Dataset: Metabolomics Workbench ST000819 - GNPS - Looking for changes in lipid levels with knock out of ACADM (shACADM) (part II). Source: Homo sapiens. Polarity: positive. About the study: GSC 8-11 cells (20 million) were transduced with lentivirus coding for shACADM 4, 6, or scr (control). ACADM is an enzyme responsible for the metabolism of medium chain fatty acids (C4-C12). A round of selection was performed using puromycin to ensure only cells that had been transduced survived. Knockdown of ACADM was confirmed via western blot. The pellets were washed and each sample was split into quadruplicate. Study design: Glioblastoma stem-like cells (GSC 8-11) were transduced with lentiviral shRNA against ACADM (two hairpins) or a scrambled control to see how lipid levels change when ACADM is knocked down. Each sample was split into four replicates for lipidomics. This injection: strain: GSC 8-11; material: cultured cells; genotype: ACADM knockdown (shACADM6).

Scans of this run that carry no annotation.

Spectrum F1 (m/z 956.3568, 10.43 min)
[59.063, 5]
[605.543, 1]
[671.510, 1]
[673.513, 1]
[699.495, 1]
[699.531, 1]
[956.357, 100]

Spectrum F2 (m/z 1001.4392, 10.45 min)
[88.112, 1]
[100.115, 2]
[101.112, 1]
[102.129, 11]
[655.552, 3]
[919.237, 1]
[919.280, 6]
[932.787, 1]
[943.764, 1]
[1001.434, 100]

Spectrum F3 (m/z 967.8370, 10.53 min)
[59.063, 5]
[855.731, 1]
[882.754, 19]
[931.726, 1]
[967.839, 100]

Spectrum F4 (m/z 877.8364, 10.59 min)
[552.506, 17]
[575.503, 28]
[576.506, 54]
[577.518, 60]
[578.521, 100]
[579.534, 17]
[580.537, 39]
[603.534, 40]
[604.537, 83]
[606.553, 39]

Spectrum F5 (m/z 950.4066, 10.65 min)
[613.889, 21]
[644.937, 4]
[645.945, 41]
[646.948, 3]
[950.405, 100]

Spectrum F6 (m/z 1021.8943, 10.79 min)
[59.063, 3]
[173.078, 4]
[871.767, 7]
[872.759, 2]
[873.757, 2]
[936.803, 17]
[944.812, 2]
[961.743, 3]
[961.780, 3]
[1021.887, 100]

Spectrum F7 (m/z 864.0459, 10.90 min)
[538.525, 10]
[563.538, 40]
[564.542, 80]
[566.557, 16]
[578.520, 14]
[589.553, 43]
[590.557, 100]
[591.570, 12]
[592.572, 28]
[846.797, 31]

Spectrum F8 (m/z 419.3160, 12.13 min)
[71.088, 7]
[85.103, 6]
[88.113, 6]
[127.148, 9]
[149.023, 52]
[275.162, 10]
[293.174, 8]
[384.313, 6]
[402.341, 9]
[419.316, 100]

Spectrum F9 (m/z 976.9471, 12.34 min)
[563.539, 6]
[577.518, 5]
[605.549, 7]
[649.648, 16]
[675.663, 15]
[677.677, 40]
[703.693, 100]
[959.933, 14]
[976.959, 94]

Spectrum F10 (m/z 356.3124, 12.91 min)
[88.113, 97]
[102.128, 19]
[227.127, 13]
[249.183, 8]
[253.142, 6]
[297.152, 6]
[339.200, 14]
[339.286, 6]
[339.344, 57]
[356.315, 100]

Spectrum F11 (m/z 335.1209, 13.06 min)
[59.063, 1]
[88.113, 17]
[116.144, 4]
[133.983, 1]
[149.023, 6]
[253.023, 1]
[256.963, 4]
[274.969, 1]
[318.181, 1]
[335.125, 100]

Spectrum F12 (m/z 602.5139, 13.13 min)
[88.113, 41]
[602.516, 100]

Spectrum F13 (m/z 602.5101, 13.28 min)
[88.113, 42]
[212.118, 2]
[602.515, 100]

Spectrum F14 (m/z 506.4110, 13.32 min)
[88.113, 29]
[116.144, 100]

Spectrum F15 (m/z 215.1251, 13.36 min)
[69.963, 9]
[113.951, 100]
[131.082, 12]
[131.961, 16]
[154.977, 91]
[173.128, 29]
[174.006, 13]
[197.117, 8]
[198.131, 6]
[215.128, 71]

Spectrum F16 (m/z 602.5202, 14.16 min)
[88.113, 42]
[212.116, 2]
[602.516, 100]

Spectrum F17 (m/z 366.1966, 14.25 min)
[88.113, 72]
[201.046, 9]
[279.092, 100]
[366.196, 38]

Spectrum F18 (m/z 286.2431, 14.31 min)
[88.113, 14]
[141.126, 5]
[155.143, 5]
[215.179, 7]
[223.206, 8]
[233.189, 11]
[251.200, 64]
[251.968, 12]
[269.210, 100]
[269.246, 10]

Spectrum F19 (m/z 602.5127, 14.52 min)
[88.113, 40]
[602.516, 100]

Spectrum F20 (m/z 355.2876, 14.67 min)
[59.063, 4]
[88.114, 4]
[303.303, 5]
[321.314, 10]
[338.341, 100]
[355.287, 25]

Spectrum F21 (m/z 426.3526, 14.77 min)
[88.113, 100]
[102.129, 38]
[132.139, 28]
[325.195, 24]
[354.869, 31]
[391.354, 31]
[409.226, 27]
[409.278, 56]
[409.330, 27]
[409.400, 45]

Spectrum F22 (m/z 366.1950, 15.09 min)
[88.113, 55]
[201.045, 8]
[279.092, 100]
[366.197, 38]

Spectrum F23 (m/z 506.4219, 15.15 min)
[88.113, 33]
[116.144, 100]
[506.419, 63]

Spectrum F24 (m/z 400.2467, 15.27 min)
[88.113, 100]
[102.128, 4]
[271.150, 6]
[383.278, 10]
[400.247, 56]

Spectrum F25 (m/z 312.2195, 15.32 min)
[74.099, 4]
[88.113, 11]
[183.102, 9]
[193.123, 5]
[216.927, 5]
[221.117, 11]
[234.938, 7]
[277.216, 33]
[295.190, 39]
[295.225, 100]

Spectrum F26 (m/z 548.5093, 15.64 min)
[107.050, 14]
[149.059, 35]
[163.111, 5]
[167.070, 18]
[419.350, 73]
[475.412, 100]
[531.407, 8]
[531.474, 15]

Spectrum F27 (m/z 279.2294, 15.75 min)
[88.113, 46]
[98.976, 100]
[149.023, 92]
[158.996, 75]
[159.032, 56]
[201.046, 48]
[205.086, 12]
[219.054, 34]
[219.090, 14]
[279.229, 12]

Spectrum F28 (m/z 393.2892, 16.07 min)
[149.022, 57]
[150.026, 53]
[151.028, 33]
[167.032, 7]
[168.036, 8]
[169.038, 5]
[280.161, 4]
[281.163, 7]
[297.913, 4]
[393.292, 100]

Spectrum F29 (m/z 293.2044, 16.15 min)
[88.113, 26]
[102.128, 73]
[172.986, 8]
[210.157, 3]
[233.040, 4]
[233.075, 4]
[237.111, 5]
[275.199, 5]
[293.209, 100]

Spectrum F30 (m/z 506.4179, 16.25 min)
[88.113, 32]
[116.143, 100]
[506.419, 55]

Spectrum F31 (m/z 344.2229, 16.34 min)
[88.113, 8]
[98.985, 9]
[174.991, 7]
[215.025, 5]
[250.999, 7]
[327.007, 19]
[327.078, 100]
[327.202, 26]

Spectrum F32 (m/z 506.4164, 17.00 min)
[88.113, 31]
[116.143, 100]
[506.417, 57]

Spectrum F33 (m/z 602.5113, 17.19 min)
[88.113, 43]
[602.514, 100]

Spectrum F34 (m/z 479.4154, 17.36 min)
[88.113, 100]
[89.116, 23]

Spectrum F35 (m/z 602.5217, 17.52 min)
[88.114, 43]
[212.118, 2]
[602.516, 100]

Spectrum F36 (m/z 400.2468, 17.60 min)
[88.113, 100]
[102.129, 5]
[271.153, 7]
[339.969, 5]
[383.228, 5]
[383.278, 11]
[400.249, 56]

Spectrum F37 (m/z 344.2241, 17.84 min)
[88.114, 4]
[98.985, 11]
[133.086, 4]
[174.991, 7]
[215.025, 5]
[233.035, 4]
[250.999, 9]
[327.008, 21]
[327.078, 100]
[327.200, 16]

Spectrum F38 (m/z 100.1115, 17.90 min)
[55.059, 100]
[58.069, 6]
[83.087, 62]
[100.114, 94]

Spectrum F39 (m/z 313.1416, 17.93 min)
[59.063, 10]
[91.055, 61]
[149.023, 100]
[205.084, 29]
[212.137, 7]
[278.222, 4]
[296.186, 6]
[296.229, 13]
[313.141, 52]

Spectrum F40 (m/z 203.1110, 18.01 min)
[82.999, 97]
[101.008, 83]
[125.022, 11]
[143.018, 30]
[143.055, 100]
[151.075, 16]
[161.067, 9]
[173.103, 16]
[186.113, 16]
[203.111, 51]

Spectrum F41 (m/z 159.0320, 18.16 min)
[54.989, 12]
[56.970, 5]
[97.064, 6]
[98.976, 100]
[141.092, 9]
[159.031, 6]
